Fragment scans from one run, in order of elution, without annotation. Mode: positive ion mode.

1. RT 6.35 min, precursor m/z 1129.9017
m/z Abundance
195.138 4.4
249.185 4.2
323.273 5.2
341.285 10.1
359.295 100.0
360.298 26.0
735.593 6.8
753.603 27.8
754.607 15.5
755.612 4.5

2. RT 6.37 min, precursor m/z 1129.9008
m/z Abundance
149.131 4.4
163.149 4.6
177.163 5.3
195.138 5.9
249.184 4.1
263.202 4.2
323.273 5.3
341.284 12.3
342.289 4.2
359.294 100.0
360.298 27.7
361.302 5.9
735.598 7.7
753.604 31.9
754.606 17.4
755.611 5.4

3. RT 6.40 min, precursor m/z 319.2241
m/z Abundance
85.102 8.8
89.060 14.1
121.015 7.2
151.096 18.3
158.158 6.2
159.105 6.2
163.147 5.2
191.099 6.9
205.152 11.4
207.208 5.2
247.208 5.2
249.230 8.2
259.116 9.1
261.187 6.9
278.177 6.5
299.310 10.5
317.326 6.2
319.224 100.0

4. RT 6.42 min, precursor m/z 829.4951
m/z Abundance
105.000 5.1
147.062 4.7
168.116 5.1
177.114 6.0
178.113 4.3
287.140 5.6
364.165 4.1
389.186 6.7
437.187 4.3
453.213 4.9
455.224 4.0
455.308 9.3
457.335 6.7
743.382 6.1
771.480 9.9
772.483 5.5
809.421 4.4
821.485 4.3
825.550 14.3
826.555 10.9
827.570 5.8
829.491 100.0

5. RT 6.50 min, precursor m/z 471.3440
m/z Abundance
85.099 27.3
89.060 21.8
95.045 6.3
113.130 7.3
124.079 6.3
133.085 22.2
173.103 7.5
235.075 6.3
237.143 7.1
257.191 8.7
291.229 6.9
327.215 6.7
373.709 8.5
375.193 7.1
382.290 6.5
447.219 12.1
461.829 6.7
464.316 11.3
468.395 7.1
468.798 8.9
469.293 32.3
471.345 100.0

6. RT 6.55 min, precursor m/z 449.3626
m/z Abundance
89.057 4.6
102.067 7.0
103.039 5.2
133.085 5.7
151.074 100.0
152.077 10.6
165.096 5.4
177.090 6.5
191.106 57.0
205.124 18.0
413.350 6.7
431.346 10.3
446.287 8.9
446.789 9.5
447.306 4.0
449.369 5.9

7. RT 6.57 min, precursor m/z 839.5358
m/z Abundance
85.102 0.9
87.042 2.7
89.060 1.8
103.036 1.3
117.091 1.1
118.094 0.8
133.085 2.8
135.095 1.2
177.113 3.4
375.204 0.9
457.352 0.7
781.532 8.7
782.535 5.1
783.513 1.0
819.188 0.7
835.591 4.1
836.591 4.4
837.525 0.8
837.589 2.7
837.667 0.7
837.988 0.8
839.537 100.0

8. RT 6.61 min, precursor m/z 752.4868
m/z Abundance
89.058 2.2
117.092 3.4
133.085 3.2
146.095 1.8
169.192 1.5
177.111 2.3
221.132 2.2
357.274 2.0
693.480 28.7
694.479 7.9
695.470 3.2
695.511 1.8
748.533 4.2
749.519 1.6
750.497 2.2
752.488 100.0

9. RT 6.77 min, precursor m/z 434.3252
m/z Abundance
99.116 7.8
103.078 10.0
113.132 6.7
130.084 5.7
151.074 13.5
163.108 7.1
173.141 7.1
186.120 5.7
205.123 7.8
246.196 9.5
250.242 10.0
302.230 6.9
321.202 8.3
321.248 14.7
357.274 11.9
386.762 5.9
396.818 7.8
399.347 5.9
407.892 5.7
416.157 6.2
418.293 8.6
434.327 100.0

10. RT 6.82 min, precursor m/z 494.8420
m/z Abundance
85.102 26.2
89.058 100.0
113.134 24.4
133.087 81.4
166.092 37.1
175.145 17.2
177.106 24.4
210.118 24.9
243.162 28.5
280.292 35.3
298.169 24.9
333.191 32.6
373.211 27.6
375.246 21.3
395.235 62.9
396.739 24.0
419.221 32.6
433.288 19.4
435.280 28.9
484.355 23.5
486.331 42.1
486.833 17.6

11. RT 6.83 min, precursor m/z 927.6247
m/z Abundance
133.087 6.4
161.136 5.0
177.114 8.1
204.064 3.6
233.174 3.5
265.166 3.4
313.844 3.6
400.329 3.4
471.345 6.6
497.603 3.8
505.341 3.5
594.340 4.3
631.380 5.1
685.391 3.5
805.417 4.9
865.453 10.8
923.492 4.6
923.674 11.6
924.486 8.8
924.665 12.3
925.474 35.7
927.625 100.0

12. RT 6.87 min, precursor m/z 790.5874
m/z Abundance
85.099 11.8
87.040 10.2
89.060 56.8
90.062 6.7
97.097 6.9
103.037 10.6
113.131 6.0
117.090 10.0
124.998 7.0
133.085 29.5
175.096 8.8
177.111 29.1
184.073 25.7
728.416 6.0
768.524 6.0
773.568 14.9
787.480 13.4
787.532 6.7
788.171 6.2
788.476 19.7
788.631 8.0
790.590 100.0

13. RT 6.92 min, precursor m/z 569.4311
m/z Abundance
195.152 4.4
371.234 3.4
426.335 10.0
427.315 6.2
427.349 3.6
444.347 83.3
445.350 28.6
551.422 12.7
552.422 4.5
553.424 4.2
569.430 100.0

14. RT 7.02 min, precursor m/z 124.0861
m/z Abundance
97.053 3.9
124.086 100.0

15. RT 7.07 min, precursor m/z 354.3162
m/z Abundance
77.021 22.9
90.057 26.3
95.087 23.7
97.102 51.7
102.038 21.2
103.056 21.2
107.083 29.7
111.060 24.6
113.078 49.1
119.087 41.5
135.079 27.1
147.082 38.1
149.099 21.2
193.119 22.0
255.091 23.7
292.299 86.4
295.280 38.1
313.298 58.5
331.305 100.0
332.304 67.8
334.318 35.6
336.300 26.3

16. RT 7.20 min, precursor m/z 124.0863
m/z Abundance
80.046 5.0
124.086 100.0

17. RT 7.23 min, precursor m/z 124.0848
m/z Abundance
100.947 3.4
124.086 100.0

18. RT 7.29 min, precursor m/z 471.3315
m/z Abundance
74.990 2.7
81.071 3.0
109.101 3.0
118.086 3.8
133.087 3.5
147.043 3.5
161.130 2.8
163.110 4.3
202.172 4.9
239.118 4.9
257.037 3.0
271.206 2.8
287.159 4.0
309.204 5.7
338.734 3.7
345.181 3.2
346.223 5.3
363.146 2.8
413.320 4.7
425.339 3.5
468.370 5.3
471.332 100.0

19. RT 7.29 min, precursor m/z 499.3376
m/z Abundance
84.059 6.5
101.070 5.4
133.100 5.0
153.132 4.8
168.036 5.2
173.997 5.0
175.141 6.5
185.135 5.4
185.184 4.8
265.224 5.8
283.177 10.3
303.172 4.8
307.265 4.8
335.225 5.6
379.258 7.3
411.313 7.8
418.290 6.0
458.347 5.8
462.887 6.5
496.346 5.8
497.423 8.8
499.340 100.0

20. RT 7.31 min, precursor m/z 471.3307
m/z Abundance
119.086 6.7
159.083 4.1
164.017 4.8
204.172 4.8
209.194 3.9
232.164 3.9
233.194 8.4
272.333 4.5
281.094 4.8
294.278 4.1
327.224 4.3
359.227 4.5
377.210 6.3
412.334 5.2
419.247 5.2
428.147 4.1
453.340 9.1
468.283 4.8
469.297 4.1
469.344 5.0
469.473 6.1
471.327 100.0

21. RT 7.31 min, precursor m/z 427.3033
m/z Abundance
81.067 10.1
85.028 13.4
86.095 9.8
120.080 16.0
171.015 6.8
177.086 7.5
199.101 5.9
226.148 5.2
239.122 6.2
246.147 5.9
261.186 10.4
266.106 6.2
270.090 9.8
331.254 7.5
369.302 7.8
385.236 5.2
391.335 8.5
424.396 6.8
425.287 11.1
425.792 9.1
427.301 100.0

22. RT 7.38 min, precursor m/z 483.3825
m/z Abundance
95.083 4.2
133.087 10.0
139.113 6.2
151.110 5.5
177.107 3.9
252.111 7.2
262.167 5.5
266.838 4.4
305.246 4.4
322.283 4.4
357.065 4.0
365.200 4.2
421.210 4.9
421.241 4.4
444.513 4.2
465.384 4.4
478.351 5.5
480.385 4.8
481.323 9.3
481.347 11.6
481.797 10.6
483.381 100.0

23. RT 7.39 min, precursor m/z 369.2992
m/z Abundance
85.100 2.5
109.103 2.7
126.092 4.3
147.119 2.9
161.093 2.2
162.070 3.5
189.122 2.3
210.134 3.1
280.074 2.6
281.293 2.5
301.005 2.5
310.306 1.9
311.289 2.2
328.232 2.4
352.366 2.5
367.359 2.2
369.296 100.0

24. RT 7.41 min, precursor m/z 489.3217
m/z Abundance
80.057 6.9
85.102 10.2
89.058 14.4
133.082 10.6
145.099 8.3
162.022 7.3
164.116 9.7
166.089 6.1
220.058 6.6
232.130 11.1
243.151 6.1
283.184 5.9
283.299 5.9
331.246 5.7
333.197 6.6
401.344 5.9
468.397 5.9
478.335 5.9
486.338 10.2
487.323 13.1
487.354 13.5
489.325 100.0

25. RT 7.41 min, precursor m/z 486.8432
m/z Abundance
89.059 77.3
113.135 37.8
124.080 31.9
133.084 49.6
144.086 27.7
162.022 100.0
177.108 63.9
188.103 43.7
210.115 38.6
220.071 25.2
232.128 54.6
243.148 29.4
276.159 34.4
309.186 27.7
313.288 25.2
373.214 88.2
373.719 25.2
413.291 30.2
467.336 28.6
478.336 78.2
484.381 70.6
486.846 34.4

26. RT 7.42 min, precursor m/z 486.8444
m/z Abundance
80.946 20.0
85.099 29.7
89.060 28.6
105.862 19.5
130.048 27.0
133.086 71.9
144.076 44.9
210.119 40.0
211.243 22.2
274.188 17.3
307.680 18.9
315.238 17.3
373.219 62.7
374.216 23.8
377.216 17.3
437.234 21.6
456.318 23.8
478.258 18.4
478.339 100.0
478.847 24.9
483.369 21.1
484.390 43.8

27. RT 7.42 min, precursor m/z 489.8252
m/z Abundance
89.059 21.4
133.083 12.3
149.095 15.5
161.132 10.9
168.086 10.0
172.072 11.4
177.125 15.5
188.102 17.3
212.069 12.7
232.130 27.7
255.141 15.0
335.193 12.3
362.218 12.3
426.239 12.3
428.348 10.5
450.277 11.8
467.740 11.8
478.331 20.9
482.268 10.0
485.339 12.7
487.348 31.8
489.829 100.0

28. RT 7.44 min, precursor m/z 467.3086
m/z Abundance
80.936 3.8
89.042 4.9
133.084 10.8
144.078 4.5
151.072 5.8
166.093 4.5
175.112 4.3
187.144 4.9
217.211 3.5
221.133 4.8
225.188 3.6
276.160 4.6
351.201 8.4
352.170 3.9
366.223 4.0
376.314 4.2
419.329 3.6
456.322 3.8
464.366 5.3
465.276 3.8
465.435 4.3
467.310 100.0

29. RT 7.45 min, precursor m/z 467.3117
m/z Abundance
89.059 15.2
123.111 5.7
158.094 7.2
159.089 8.4
166.084 7.2
173.077 8.2
177.114 17.9
178.132 8.0
181.045 8.2
199.121 6.5
203.175 5.5
205.103 6.5
217.098 6.7
233.113 7.4
238.038 6.9
351.195 12.4
359.773 7.2
405.237 5.5
413.343 5.9
428.316 5.7
429.257 6.1
467.309 100.0

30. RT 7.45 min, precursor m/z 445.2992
m/z Abundance
89.061 100.0
125.131 26.5
133.090 22.6
142.054 36.3
148.121 24.5
163.146 22.6
166.092 49.0
175.129 26.5
221.144 23.5
232.129 28.4
267.209 25.5
275.058 28.4
275.275 23.5
339.236 32.4
340.713 29.4
386.279 29.4
425.395 28.4
427.372 24.5
430.356 30.4
439.840 23.5
443.275 23.5
443.305 50.0

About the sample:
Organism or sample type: Homo sapiens
Instrument: maXis impact HD
Extract: 90% ethanol-water
Material: stool (fecal swab)
Method: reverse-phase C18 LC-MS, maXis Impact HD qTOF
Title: American Gut Phase 1 - Metabolomics
Keywords: human, stool, fecal, metabolome
MassIVE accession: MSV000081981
